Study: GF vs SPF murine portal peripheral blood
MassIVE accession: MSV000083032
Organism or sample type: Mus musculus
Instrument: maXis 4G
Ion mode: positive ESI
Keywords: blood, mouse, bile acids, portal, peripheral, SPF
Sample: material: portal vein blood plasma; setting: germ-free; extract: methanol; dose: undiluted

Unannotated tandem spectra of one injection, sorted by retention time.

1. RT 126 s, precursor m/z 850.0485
155.000 (3), 247.933 (3), 317.940 (6), 319.933 (4), 543.955 (5), 645.748 (3), 675.977 (7), 808.000 (100), 809.005 (19), 850.045 (18)

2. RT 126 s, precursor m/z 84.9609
84.961 (100)

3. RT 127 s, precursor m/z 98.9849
80.994 (23), 81.035 (4), 84.961 (8), 98.986 (100)

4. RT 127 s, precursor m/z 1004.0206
223.898 (8), 259.947 (8), 332.997 (14), 711.720 (8), 743.742 (8), 744.280 (10), 821.716 (9), 860.926 (8), 943.981 (100), 944.992 (56)

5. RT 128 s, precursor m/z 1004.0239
462.951 (10), 559.838 (10), 584.284 (12), 823.675 (9), 827.783 (9), 850.729 (8), 910.793 (9), 922.003 (12), 943.989 (100), 945.016 (16)

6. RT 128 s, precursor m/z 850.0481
236.960 (4), 247.932 (6), 248.917 (4), 317.939 (3), 320.914 (6), 451.956 (3), 563.967 (4), 807.996 (100), 809.000 (13), 850.055 (20)

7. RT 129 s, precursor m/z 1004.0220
80.948 (7), 83.029 (10), 86.098 (8), 356.905 (10), 518.741 (8), 532.673 (14), 784.707 (8), 815.868 (9), 943.991 (100), 944.998 (35)

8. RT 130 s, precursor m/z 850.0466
245.938 (3), 247.931 (4), 319.938 (4), 431.948 (4), 601.917 (3), 609.348 (3), 635.978 (3), 807.999 (100), 809.003 (12), 850.052 (16)

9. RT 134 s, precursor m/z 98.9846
79.015 (9), 84.958 (10), 96.996 (13), 98.986 (100)

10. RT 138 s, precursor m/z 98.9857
80.981 (8), 80.994 (7), 98.984 (100)

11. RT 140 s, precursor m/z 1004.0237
83.024 (10), 454.852 (13), 511.617 (10), 566.959 (10), 595.395 (10), 806.226 (13), 843.365 (11), 876.917 (10), 943.994 (100), 945.018 (22)

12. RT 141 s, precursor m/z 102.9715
79.015 (10), 84.962 (100), 88.021 (9), 97.028 (9), 102.971 (12)

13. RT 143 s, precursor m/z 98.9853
80.974 (9), 93.003 (13), 98.986 (100)

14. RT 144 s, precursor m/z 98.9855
84.961 (9), 98.987 (100)

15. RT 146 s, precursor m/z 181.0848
123.042 (15), 123.081 (17), 134.953 (12), 141.960 (74), 157.975 (13), 159.971 (45), 162.978 (15), 163.945 (14), 172.950 (18), 181.085 (100)

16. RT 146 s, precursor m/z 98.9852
80.012 (10), 80.086 (4), 80.944 (3), 81.076 (8), 86.967 (6), 98.985 (100)

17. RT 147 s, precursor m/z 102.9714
84.960 (100), 88.024 (36)

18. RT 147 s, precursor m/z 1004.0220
80.056 (9), 84.916 (11), 434.376 (12), 542.975 (9), 777.120 (9), 780.806 (9), 943.877 (9), 943.988 (100), 944.967 (12), 945.977 (10)

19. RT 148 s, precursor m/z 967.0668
268.089 (11), 331.884 (12), 391.932 (14), 557.884 (11), 566.940 (10), 664.815 (15), 762.493 (12), 789.981 (14), 922.008 (100), 923.009 (15)

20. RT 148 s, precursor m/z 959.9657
175.988 (16), 222.979 (16), 411.375 (18), 599.950 (21), 647.202 (21), 742.480 (25), 885.653 (17), 922.014 (16), 957.995 (100), 959.968 (45)

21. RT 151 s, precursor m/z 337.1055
145.020 (12), 162.962 (12), 177.866 (12), 206.869 (13), 232.942 (12), 294.962 (12), 299.017 (12), 311.188 (12), 318.977 (12), 337.106 (100)

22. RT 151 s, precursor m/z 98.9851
80.976 (9), 98.987 (100)

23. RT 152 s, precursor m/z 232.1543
85.029 (39), 100.970 (13), 129.080 (16), 144.102 (19), 157.002 (18), 158.915 (17), 165.906 (13), 190.968 (18), 204.974 (13), 232.158 (100)

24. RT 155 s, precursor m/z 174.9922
84.961 (100), 86.955 (8), 100.994 (11), 116.968 (9), 139.005 (10), 146.963 (11), 147.005 (15), 149.012 (16), 165.007 (19), 168.985 (13)

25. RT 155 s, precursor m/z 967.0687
124.076 (9), 175.919 (10), 358.963 (10), 404.937 (13), 514.275 (14), 563.909 (11), 644.004 (10), 802.468 (12), 849.312 (11), 922.007 (100)

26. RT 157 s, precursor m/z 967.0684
253.883 (13), 543.957 (9), 597.986 (10), 604.162 (11), 605.681 (11), 680.926 (10), 790.012 (11), 825.780 (11), 922.002 (100), 923.025 (25)

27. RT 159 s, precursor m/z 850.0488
227.928 (7), 236.957 (4), 245.934 (5), 359.950 (8), 379.039 (4), 675.979 (6), 808.000 (100), 808.999 (18), 809.989 (6), 850.044 (11)

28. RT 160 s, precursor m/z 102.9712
79.019 (17), 84.960 (100), 88.023 (13), 97.016 (4), 97.050 (6)

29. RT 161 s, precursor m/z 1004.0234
86.099 (10), 136.060 (13), 266.994 (15), 614.876 (12), 795.675 (12), 836.802 (11), 844.856 (13), 943.754 (10), 943.986 (100), 944.995 (26)

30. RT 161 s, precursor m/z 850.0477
175.987 (4), 245.936 (5), 675.989 (7), 676.966 (4), 693.992 (4), 729.830 (4), 808.001 (100), 809.000 (18), 810.000 (4), 850.050 (20)
